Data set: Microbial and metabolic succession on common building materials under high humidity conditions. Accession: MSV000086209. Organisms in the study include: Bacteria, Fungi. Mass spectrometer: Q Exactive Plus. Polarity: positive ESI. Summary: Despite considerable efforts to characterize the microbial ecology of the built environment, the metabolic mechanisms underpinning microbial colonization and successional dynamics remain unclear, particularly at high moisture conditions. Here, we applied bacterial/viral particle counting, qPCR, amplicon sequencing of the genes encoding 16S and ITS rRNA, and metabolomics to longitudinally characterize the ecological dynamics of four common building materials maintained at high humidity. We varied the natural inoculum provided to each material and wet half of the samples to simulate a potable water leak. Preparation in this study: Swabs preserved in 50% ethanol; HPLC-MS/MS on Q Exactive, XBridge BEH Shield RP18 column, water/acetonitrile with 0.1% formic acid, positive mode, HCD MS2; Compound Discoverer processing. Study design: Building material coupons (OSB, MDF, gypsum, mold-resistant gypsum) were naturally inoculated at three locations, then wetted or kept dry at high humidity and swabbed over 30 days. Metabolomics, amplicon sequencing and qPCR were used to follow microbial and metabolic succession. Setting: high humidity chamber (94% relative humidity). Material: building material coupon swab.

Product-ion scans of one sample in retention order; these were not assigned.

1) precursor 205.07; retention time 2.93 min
Peak m/z|intensity (%)
60.0822|15
84.0462|4
85.0302|100
86.0334|8
113.8734|4
136.9323|4
149.0251|7
205.0706|6

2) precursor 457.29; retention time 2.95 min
Peak m/z|intensity (%)
89.9752|8
115.1250|7
159.0938|11
178.0888|9
183.0940|12
185.1100|23
197.1089|7
359.2969|7
385.2038|100
386.2085|9

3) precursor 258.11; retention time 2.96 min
Peak m/z|intensity (%)
60.0824|8
86.0982|17
104.1088|100
125.0016|17
184.0752|8
258.1124|15

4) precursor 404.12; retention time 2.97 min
Peak m/z|intensity (%)
72.0460|81
91.0558|59
96.0460|22
114.0567|56
149.0466|69
150.0467|21
151.0256|29
161.0613|22
274.1098|100
361.2424|22

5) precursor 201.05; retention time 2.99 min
Peak m/z|intensity (%)
55.0557|26
57.0714|27
69.0352|100
81.0352|28
83.0508|25
88.0773|37
98.9773|27
136.9329|83
154.9439|77
172.9552|29

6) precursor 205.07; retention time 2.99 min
Peak m/z|intensity (%)
60.0823|12
62.0264|5
85.0301|100
89.9720|6
109.9971|5
113.8704|6
132.1014|5
146.8290|5
149.0257|13
205.0711|7

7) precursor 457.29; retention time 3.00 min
Peak m/z|intensity (%)
159.0942|24
168.0834|9
183.0940|13
185.1104|33
198.1183|13
260.8758|34
278.8859|11
309.1418|11
385.2067|100
386.2097|11

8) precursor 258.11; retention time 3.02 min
Peak m/z|intensity (%)
60.0823|7
86.0981|17
104.1088|100
125.0019|20
184.0760|4
258.1134|23

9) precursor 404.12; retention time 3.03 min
Peak m/z|intensity (%)
72.0460|95
91.0559|70
96.0461|26
114.0567|73
149.0466|87
150.0462|23
151.0259|51
161.0616|23
274.1099|100
361.2450|21

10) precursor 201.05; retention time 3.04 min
Peak m/z|intensity (%)
57.0713|22
67.0558|25
69.0351|100
81.0715|28
83.0508|27
88.0774|45
102.0931|24
136.9328|97
154.9438|90
172.9547|26

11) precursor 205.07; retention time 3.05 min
Peak m/z|intensity (%)
60.0822|14
84.0461|6
85.0302|100
96.0462|5
136.9331|13
149.0252|15
154.9440|4
205.0704|11

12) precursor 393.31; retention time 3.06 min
Peak m/z|intensity (%)
69.0350|9
89.9766|5
98.9861|100
104.1088|8
113.8765|4
115.1250|21
130.0879|6
136.9328|5
149.0256|22
262.8743|5

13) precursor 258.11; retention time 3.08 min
Peak m/z|intensity (%)
60.0824|11
86.0982|19
104.1088|100
125.0017|23
184.0755|7
258.1135|19

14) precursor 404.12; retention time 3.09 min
Peak m/z|intensity (%)
72.0461|64
91.0560|34
96.0460|17
114.0568|42
149.0469|100
150.0469|27
151.0262|42
151.0438|17
274.1102|61
361.2424|23

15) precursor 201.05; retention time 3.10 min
Peak m/z|intensity (%)
55.0556|20
69.0351|87
69.0714|22
81.0352|26
81.0714|21
84.0461|23
88.0774|42
136.9329|93
154.9436|100
172.9547|35

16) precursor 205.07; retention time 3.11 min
Peak m/z|intensity (%)
60.0821|15
84.0461|10
85.0301|100
86.0335|5
136.9330|12
142.0522|9
149.0252|21
154.9436|5
205.0716|7

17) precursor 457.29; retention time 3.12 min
Peak m/z|intensity (%)
115.1247|8
168.0829|8
178.0889|20
183.0943|9
185.1099|33
198.1170|9
260.8743|85
278.8841|50
385.2052|100
386.2088|14

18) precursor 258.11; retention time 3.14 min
Peak m/z|intensity (%)
60.0823|10
86.0983|19
104.1087|100
125.0014|30
258.1137|9

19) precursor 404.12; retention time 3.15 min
Peak m/z|intensity (%)
72.0459|44
91.0558|43
114.0565|39
149.0468|100
150.0459|30
151.0257|40
274.1093|69
304.9749|23
360.2407|27
361.2415|26

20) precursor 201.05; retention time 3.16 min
Peak m/z|intensity (%)
57.0715|23
69.0350|68
81.0351|17
83.0509|17
84.0459|32
88.0773|33
102.0931|28
136.9330|100
154.9435|91
172.9552|28

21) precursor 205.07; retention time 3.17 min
Peak m/z|intensity (%)
60.0824|13
84.0460|6
85.0301|100
136.9331|15
142.0521|4
149.0251|18
154.9439|10
205.0712|7

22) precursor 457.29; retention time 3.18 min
Peak m/z|intensity (%)
159.0940|19
180.9075|13
185.1100|25
197.1102|18
198.1175|13
260.8741|100
261.8764|14
278.8849|60
358.8493|14
385.2051|71

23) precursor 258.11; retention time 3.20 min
Peak m/z|intensity (%)
60.0822|9
86.0981|15
104.1087|100
125.0017|20
184.0760|8
258.1132|17

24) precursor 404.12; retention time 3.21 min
Peak m/z|intensity (%)
72.0460|41
91.0559|22
114.0569|28
149.0467|100
150.0467|24
151.0260|48
274.1098|44
304.9749|20
360.2418|37
361.2435|37

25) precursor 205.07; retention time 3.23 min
Peak m/z|intensity (%)
60.0824|14
84.0461|10
85.0301|100
86.0335|5
136.9329|21
138.0569|7
149.0253|27
154.9439|9
205.0699|12

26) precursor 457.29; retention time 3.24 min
Peak m/z|intensity (%)
85.0300|10
115.1249|11
159.0939|18
178.0887|8
180.9075|9
183.0943|9
185.1095|25
260.8740|100
278.8843|64
385.2058|76

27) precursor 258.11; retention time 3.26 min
Peak m/z|intensity (%)
60.0824|7
86.0983|14
104.1087|100
125.0018|15
184.0759|5
258.1133|18

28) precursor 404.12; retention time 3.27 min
Peak m/z|intensity (%)
72.0461|35
91.0559|30
114.0570|30
149.0470|100
150.0472|32
151.0264|39
151.0441|25
274.1099|48
360.2417|36
361.2466|38

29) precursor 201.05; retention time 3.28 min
Peak m/z|intensity (%)
57.0713|19
69.0352|75
83.0508|27
84.0461|41
88.0775|32
102.0931|18
136.9329|70
154.9436|100
156.0677|24
172.9546|34

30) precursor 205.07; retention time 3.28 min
Peak m/z|intensity (%)
57.0714|5
60.0824|16
85.0302|100
86.0333|6
136.9334|9
138.0572|8
141.0203|4
149.0257|24
166.9032|5
205.0715|20

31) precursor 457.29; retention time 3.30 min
Peak m/z|intensity (%)
85.0301|15
98.9860|8
115.1249|23
185.1097|8
197.1098|7
260.8739|100
278.8851|52
358.8516|19
385.2055|58
386.2100|7

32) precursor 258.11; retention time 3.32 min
Peak m/z|intensity (%)
60.0823|7
86.0982|18
104.1089|100
125.0016|20
184.0759|7

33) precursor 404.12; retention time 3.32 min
Peak m/z|intensity (%)
72.0460|41
91.0561|23
114.0569|21
149.0466|100
150.0462|29
151.0261|52
274.1105|41
304.9740|28
360.2430|25
361.2431|46

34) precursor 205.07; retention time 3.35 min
Peak m/z|intensity (%)
60.0824|13
84.0457|6
85.0301|100
136.9329|17
149.0250|17
154.9438|10
205.0703|17

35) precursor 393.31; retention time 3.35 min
Peak m/z|intensity (%)
69.0352|5
70.0669|4
98.9859|100
104.1090|6
115.1250|8
149.0256|17
150.0288|5
262.8739|17
325.1796|4

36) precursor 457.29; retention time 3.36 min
Peak m/z|intensity (%)
85.0301|21
98.9861|13
115.1248|23
159.0936|10
185.1102|26
260.8743|100
261.8763|11
278.8850|61
358.8520|28
385.2060|59

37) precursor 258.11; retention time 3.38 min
Peak m/z|intensity (%)
60.0824|10
86.0982|18
104.1088|100
125.0017|18
184.0762|6
258.1131|12

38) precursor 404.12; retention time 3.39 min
Peak m/z|intensity (%)
72.0460|33
91.0560|17
114.0569|20
149.0468|100
150.0470|32
151.0261|62
274.1103|29
304.9758|37
360.2424|23
361.2426|30

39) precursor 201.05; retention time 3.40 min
Peak m/z|intensity (%)
69.0353|68
74.0617|13
84.0462|53
88.0776|34
102.0932|15
104.1090|11
136.9330|100
154.9439|69
156.0678|35
172.9549|12

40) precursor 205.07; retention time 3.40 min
Peak m/z|intensity (%)
60.0821|14
85.0301|100
86.0333|4
136.9330|20
149.0254|22
154.9439|8
205.0706|13

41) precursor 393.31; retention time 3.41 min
Peak m/z|intensity (%)
64.9004|6
72.8808|9
81.0652|5
85.0299|9
89.9767|7
98.9859|100
104.1084|9
115.1249|36
149.0253|27
277.0387|7

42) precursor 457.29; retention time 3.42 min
Peak m/z|intensity (%)
85.0302|25
98.9862|21
115.1251|35
159.0934|12
183.0943|10
185.1101|22
260.8745|100
278.8852|70
358.8507|10
385.2068|75

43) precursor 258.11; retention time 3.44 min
Peak m/z|intensity (%)
60.0823|8
86.0982|20
104.1088|100
125.0019|20
184.0760|7
258.1133|11

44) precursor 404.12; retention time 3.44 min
Peak m/z|intensity (%)
149.0468|100
150.0467|27
151.0262|36
151.0435|23
167.0577|15
274.1110|15
304.9767|21
360.2406|34
361.2430|28
362.2423|12

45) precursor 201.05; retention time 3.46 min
Peak m/z|intensity (%)
57.0714|29
69.0352|100
74.0617|25
83.0508|32
84.0463|48
88.0773|49
136.9329|92
154.9436|84
156.0681|32
172.9552|29

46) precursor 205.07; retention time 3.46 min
Peak m/z|intensity (%)
60.0824|8
85.0301|100
113.8771|8
136.9328|20
149.0258|22
154.9431|8
178.9314|4
205.0720|17

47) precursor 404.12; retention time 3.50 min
Peak m/z|intensity (%)
72.0460|19
97.0304|21
149.0468|100
150.0466|33
151.0262|41
151.0440|20
274.1111|17
304.9760|22
360.2419|32
361.2433|38

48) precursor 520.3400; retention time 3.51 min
Peak m/z|intensity (%)
73.0484|20
81.0352|35
88.0410|19
98.9859|100
106.0518|8
109.0299|30
127.0408|22
137.0479|9
149.0471|15
261.0404|26

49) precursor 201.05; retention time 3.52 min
Peak m/z|intensity (%)
57.0713|20
69.0352|79
83.0509|29
84.0461|41
85.0303|31
88.0775|33
136.9330|62
154.9437|100
156.0675|35
172.9545|38

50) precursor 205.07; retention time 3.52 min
Peak m/z|intensity (%)
57.0714|5
60.0823|16
85.0301|100
86.0336|4
104.8676|4
113.8760|5
136.9332|18
149.0253|26
205.0710|7

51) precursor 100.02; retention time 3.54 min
Peak m/z|intensity (%)
53.0400|5
55.0559|27
69.0351|100
70.0384|7
71.0505|13
80.9752|6
81.0713|17
83.0504|7
83.0872|14

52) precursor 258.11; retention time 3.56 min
Peak m/z|intensity (%)
60.0823|5
86.0980|19
104.1087|100
125.0019|18
184.0762|5

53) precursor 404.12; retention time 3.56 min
Peak m/z|intensity (%)
69.0350|16
72.0461|16
97.0302|100
98.9860|92
112.0524|15
149.0468|87
150.0464|30
151.0262|49
360.2435|17
361.2420|25

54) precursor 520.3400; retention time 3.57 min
Peak m/z|intensity (%)
73.0485|14
81.0350|23
85.0301|5
97.0302|6
98.9859|68
109.0299|23
127.0410|15
137.0477|100
170.9161|5
261.0398|17

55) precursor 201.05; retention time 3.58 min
Peak m/z|intensity (%)
57.0713|24
69.0352|100
84.0461|49
85.0302|26
88.0775|46
98.9859|27
102.0932|25
136.9330|81
154.9438|95
156.0672|24

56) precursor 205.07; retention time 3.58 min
Peak m/z|intensity (%)
60.0824|14
85.0302|100
136.9331|10
138.0573|7
149.0251|17
205.0714|12

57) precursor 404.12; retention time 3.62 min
Peak m/z|intensity (%)
69.0351|13
97.0302|88
98.9860|100
112.0527|14
149.0467|43
150.0474|14
151.0263|16
173.0233|22
360.2413|15
361.2430|22

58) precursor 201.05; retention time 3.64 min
Peak m/z|intensity (%)
69.0350|94
72.8797|20
81.0354|24
84.0462|26
88.0773|36
98.9859|26
113.8783|21
136.9329|100
147.0670|21
154.9436|87

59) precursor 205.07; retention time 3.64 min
Peak m/z|intensity (%)
60.0824|18
85.0302|100
136.9331|10
138.0569|8
149.0253|28
154.9439|4
205.0706|15

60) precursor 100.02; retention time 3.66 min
Peak m/z|intensity (%)
55.0559|19
69.0352|100
70.0383|12
71.0504|11
81.0717|22
83.0508|31
83.0872|17

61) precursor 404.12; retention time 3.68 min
Peak m/z|intensity (%)
69.0352|14
97.0301|92
98.9859|100
112.0524|21
149.0468|44
150.0465|16
151.0262|23
173.0226|18
360.2423|11
361.2427|13

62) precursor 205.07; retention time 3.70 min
Peak m/z|intensity (%)
57.0714|4
60.0824|15
85.0302|100
98.9861|8
136.9330|9
138.0569|9
149.0253|36
205.0710|11

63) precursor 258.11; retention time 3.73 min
Peak m/z|intensity (%)
60.0823|15
86.0983|21
98.9860|4
104.1087|100
125.0018|26
258.1138|6

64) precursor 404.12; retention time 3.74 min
Peak m/z|intensity (%)
97.0301|82
98.9859|100
112.0524|25
115.1247|13
149.0467|81
150.0467|25
151.0259|28
173.0226|19
360.2405|17
361.2422|16

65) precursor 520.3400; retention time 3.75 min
Peak m/z|intensity (%)
73.0483|7
81.0351|11
97.0300|12
98.9861|30
109.0303|7
137.0476|100

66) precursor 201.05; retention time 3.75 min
Peak m/z|intensity (%)
57.0714|8
69.0351|27
74.0617|7
83.0509|8
88.0776|8
98.9859|100
127.0174|16
136.9329|28
154.9437|7
182.9753|7

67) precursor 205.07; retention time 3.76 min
Peak m/z|intensity (%)
57.0715|6
60.0822|9
72.8798|7
85.0302|100
86.0338|10
98.9858|10
105.0658|6
136.9329|7
138.0574|9
149.0255|34

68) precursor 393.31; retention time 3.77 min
Peak m/z|intensity (%)
74.0253|9
89.9757|9
97.0302|23
98.9860|32
115.1250|25
136.9332|17
149.0249|9
150.0292|9
152.0587|89
180.0902|100

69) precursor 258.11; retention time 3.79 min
Peak m/z|intensity (%)
86.0981|6
98.9861|4
104.1087|100
105.1122|4
125.0019|14
184.0748|5
258.1125|27

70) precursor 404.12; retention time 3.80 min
Peak m/z|intensity (%)
97.0302|84
98.9859|100
112.0522|31
115.1251|13
149.0466|49
150.0477|13
151.0265|30
173.0235|16
360.2416|13
361.2437|21

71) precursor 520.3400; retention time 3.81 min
Peak m/z|intensity (%)
73.0482|7
81.0351|11
97.0301|13
98.9858|32
109.0302|7
137.0475|100
261.0402|8

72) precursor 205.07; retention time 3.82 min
Peak m/z|intensity (%)
57.0713|8
60.0822|22
84.0461|5
85.0301|100
98.9859|8
136.9326|5
138.0569|9
144.0670|5
149.0250|53
205.0708|19

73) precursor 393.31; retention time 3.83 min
Peak m/z|intensity (%)
97.0303|19
98.9861|28
115.1253|7
136.9331|7
149.0255|21
150.0286|9
152.0584|84
154.9442|8
180.0899|100
181.0938|7

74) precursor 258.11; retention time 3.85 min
Peak m/z|intensity (%)
60.0823|10
86.0982|22
104.1088|100
125.0018|17
184.0757|7
258.1130|19

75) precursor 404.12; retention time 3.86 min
Peak m/z|intensity (%)
97.0303|26
98.9860|100
100.9902|26
112.0523|21
127.0174|15
129.0217|8
149.0468|38
150.0471|12
151.0264|16
361.2432|9

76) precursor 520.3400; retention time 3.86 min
Peak m/z|intensity (%)
73.0483|17
81.0351|7
97.0302|7
98.9860|72
109.0302|6
137.0476|100
149.0460|6
173.0231|7
218.9346|6
236.9442|7

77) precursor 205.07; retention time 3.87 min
Peak m/z|intensity (%)
57.0715|15
60.0823|8
85.0301|100
86.0338|5
98.9859|23
121.0303|5
138.0571|18
144.0669|7
149.0254|66
205.0706|18

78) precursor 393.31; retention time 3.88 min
Peak m/z|intensity (%)
72.8816|6
97.0300|17
98.9859|21
135.0325|8
149.0257|25
152.0585|74
180.0901|100
181.0951|7
182.9746|6
294.0045|6

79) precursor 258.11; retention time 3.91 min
Peak m/z|intensity (%)
60.0823|8
86.0982|13
104.1088|100
125.0015|21
184.0754|9
258.1128|19

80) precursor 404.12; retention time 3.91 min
Peak m/z|intensity (%)
97.0303|8
98.9860|100
100.9902|34
112.0523|8
127.0173|22
129.0215|9
149.0468|17
151.0261|7
201.0544|9
203.0587|9

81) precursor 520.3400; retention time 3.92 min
Peak m/z|intensity (%)
73.0484|17
97.0304|5
98.9860|100
137.0476|72
149.0475|11
173.0235|13
236.9436|6
264.9749|5
281.0555|7
319.0838|12

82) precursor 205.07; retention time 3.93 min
Peak m/z|intensity (%)
57.0714|6
60.0822|16
84.0459|4
85.0301|100
98.9859|8
100.9900|5
121.0415|5
138.0569|8
149.0252|59
205.0712|18

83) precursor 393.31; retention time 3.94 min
Peak m/z|intensity (%)
97.0302|14
98.9861|25
110.0367|8
115.1252|8
136.9337|8
149.0261|34
152.0587|82
167.1018|22
180.0901|100
182.9756|9

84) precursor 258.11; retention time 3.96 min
Peak m/z|intensity (%)
60.0822|6
86.0981|14
98.9858|7
104.1087|100
113.8734|5
125.0018|17
258.1123|27

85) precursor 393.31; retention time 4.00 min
Peak m/z|intensity (%)
89.9738|11
97.0303|10
98.9860|37
149.0256|39
152.0586|80
154.9434|10
167.1017|10
180.0902|100
182.9762|29
263.8932|9

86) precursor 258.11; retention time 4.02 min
Peak m/z|intensity (%)
60.0824|8
86.0982|14
98.9859|5
104.1087|100
125.0015|16
184.0757|7
258.1126|22

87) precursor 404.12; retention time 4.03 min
Peak m/z|intensity (%)
98.9859|100
100.9902|37
112.0522|12
127.0173|28
129.0217|10
149.0468|19
151.0263|12
201.0544|12
203.0592|10
361.2431|7

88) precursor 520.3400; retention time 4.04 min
Peak m/z|intensity (%)
73.0485|52
89.9767|7
98.9859|100
113.8752|7
137.0476|60
149.0472|16
236.9436|8
455.4993|11
508.5829|7
513.7460|9

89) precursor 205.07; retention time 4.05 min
Peak m/z|intensity (%)
57.0715|15
60.0824|13
85.0301|100
98.9859|7
100.9902|10
121.0301|8
138.0569|11
149.0253|69
154.9441|5
205.0710|17

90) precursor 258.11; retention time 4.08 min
Peak m/z|intensity (%)
60.0824|13
86.0982|20
98.9860|5
104.1088|100
125.0019|24
184.0764|6
258.1129|19

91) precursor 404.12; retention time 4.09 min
Peak m/z|intensity (%)
98.9859|100
100.9902|31
112.0523|12
127.0172|22
129.0216|9
149.0468|18
151.0264|8
201.0552|8
203.0593|8
361.2420|6

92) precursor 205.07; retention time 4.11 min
Peak m/z|intensity (%)
57.0714|12
60.0822|9
72.8793|6
84.0458|9
85.0301|100
86.8808|5
113.8786|6
149.0255|43
192.8336|7

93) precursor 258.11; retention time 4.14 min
Peak m/z|intensity (%)
60.0823|14
86.0983|18
104.1087|100
125.0014|19
184.0755|9
258.1135|11

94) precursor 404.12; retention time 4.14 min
Peak m/z|intensity (%)
98.9859|100
100.9901|34
112.0522|13
127.0172|24
129.0215|10
149.0469|22
150.0472|8
151.0262|10
201.0544|11
203.0589|10

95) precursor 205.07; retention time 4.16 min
Peak m/z|intensity (%)
60.0823|12
81.9814|7
85.0301|100
106.1006|8
113.8718|8
117.9815|8
138.0568|8
149.0253|53
197.1396|8
205.0714|11

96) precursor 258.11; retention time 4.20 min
Peak m/z|intensity (%)
60.0822|9
86.0981|19
104.1088|100
125.0016|18
184.0761|8
258.1122|17

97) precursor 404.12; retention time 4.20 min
Peak m/z|intensity (%)
98.9859|100
100.9902|32
112.0523|13
127.0173|24
129.0213|10
149.0468|26
151.0260|12
201.0546|16
203.0584|13
361.2419|10

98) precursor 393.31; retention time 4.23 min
Peak m/z|intensity (%)
75.0275|8
97.0303|12
98.9858|23
113.8764|8
136.9330|9
149.0257|26
150.0287|11
152.0585|100
154.9438|10
180.0899|60

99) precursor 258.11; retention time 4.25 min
Peak m/z|intensity (%)
60.0821|12
86.0981|18
104.1088|100
125.0018|26
184.0760|7
258.1130|12

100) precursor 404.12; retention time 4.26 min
Peak m/z|intensity (%)
98.9860|100
100.9902|43
112.0524|18
127.0173|25
129.0217|14
149.0471|27
151.0263|11
201.0546|11
203.0589|12
361.2440|10

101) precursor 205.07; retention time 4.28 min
Peak m/z|intensity (%)
57.0715|9
60.0823|14
85.0301|100
113.8741|5
136.9331|4
149.0254|50
205.0704|6

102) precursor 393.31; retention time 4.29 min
Peak m/z|intensity (%)
97.0302|17
98.9859|23
115.1248|8
135.0318|6
149.0256|23
150.0289|9
152.0587|100
167.1021|8
180.0898|47
182.9751|8

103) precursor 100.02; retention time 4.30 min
Peak m/z|intensity (%)
53.0399|13
55.0193|6
55.0558|32
69.0351|100
70.0383|8
71.0510|13
79.0559|7
81.0716|29
83.0509|25
83.0870|18

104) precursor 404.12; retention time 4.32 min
Peak m/z|intensity (%)
98.9858|100
100.9901|39
112.0524|20
127.0174|25
129.0214|11
149.0466|35
151.0261|17
201.0548|12
203.0591|14
361.2428|14

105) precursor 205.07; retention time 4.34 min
Peak m/z|intensity (%)
57.0715|13
60.0824|13
84.0463|7
85.0301|100
89.9792|6
126.8944|7
135.1437|7
149.0251|69
164.9357|6
205.0724|10

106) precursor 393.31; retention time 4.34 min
Peak m/z|intensity (%)
72.8809|5
97.0298|5
98.9860|20
115.1249|10
149.0256|17
152.0586|100
153.0428|6
180.0903|42
303.6953|5
376.1516|5

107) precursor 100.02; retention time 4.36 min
Peak m/z|intensity (%)
55.9341|25
69.0349|100
89.9750|33

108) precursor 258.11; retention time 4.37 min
Peak m/z|intensity (%)
60.0824|11
86.0980|17
104.1087|100
125.0015|19
184.0757|9
258.1126|14

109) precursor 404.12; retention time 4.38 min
Peak m/z|intensity (%)
98.9858|100
100.9902|34
112.0524|40
127.0171|25
149.0466|67
150.0464|18
151.0258|32
223.0367|14
360.2416|11
361.2432|18

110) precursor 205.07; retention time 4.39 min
Peak m/z|intensity (%)
57.0713|11
60.0823|14
85.0301|100
86.0335|9
136.9331|8
149.0251|57
205.0704|17

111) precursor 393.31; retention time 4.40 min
Peak m/z|intensity (%)
97.0302|5
98.9859|16
115.1249|38
135.0319|7
149.0255|19
150.0288|4
152.0585|100
153.0425|5
167.1030|5
180.0900|37

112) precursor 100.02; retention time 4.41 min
Peak m/z|intensity (%)
55.0194|7
55.0558|31
57.0351|5
69.0351|100
70.0385|12
71.0508|14
79.0560|7
81.0715|30
83.0509|24
83.0872|19

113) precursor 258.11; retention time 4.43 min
Peak m/z|intensity (%)
60.0822|13
86.0980|18
104.1088|100
125.0018|16
258.1122|22

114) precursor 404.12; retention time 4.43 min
Peak m/z|intensity (%)
97.0300|19
98.9859|85
100.9901|20
112.0524|73
127.0172|18
149.0468|100
150.0473|26
151.0260|52
360.2404|37
361.2449|37

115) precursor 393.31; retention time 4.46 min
Peak m/z|intensity (%)
89.9784|7
98.9860|9
115.1247|62
127.0184|6
136.9334|7
149.0259|21
150.0288|7
152.0587|100
153.0428|6
180.0904|34

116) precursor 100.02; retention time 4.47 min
Peak m/z|intensity (%)
53.0403|15
55.0557|43
69.0351|100
83.0874|36

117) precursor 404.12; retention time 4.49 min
Peak m/z|intensity (%)
97.0302|10
98.9859|33
112.0522|100
149.0468|76
150.0481|9
151.0263|38
169.0372|8
279.8849|8
360.2431|27
361.2444|29

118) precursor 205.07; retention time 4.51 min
Peak m/z|intensity (%)
57.0715|5
60.0824|13
85.0302|100
86.0335|4
113.8772|4
121.0305|6
136.9335|6
149.0253|61
156.8584|4
205.0701|26
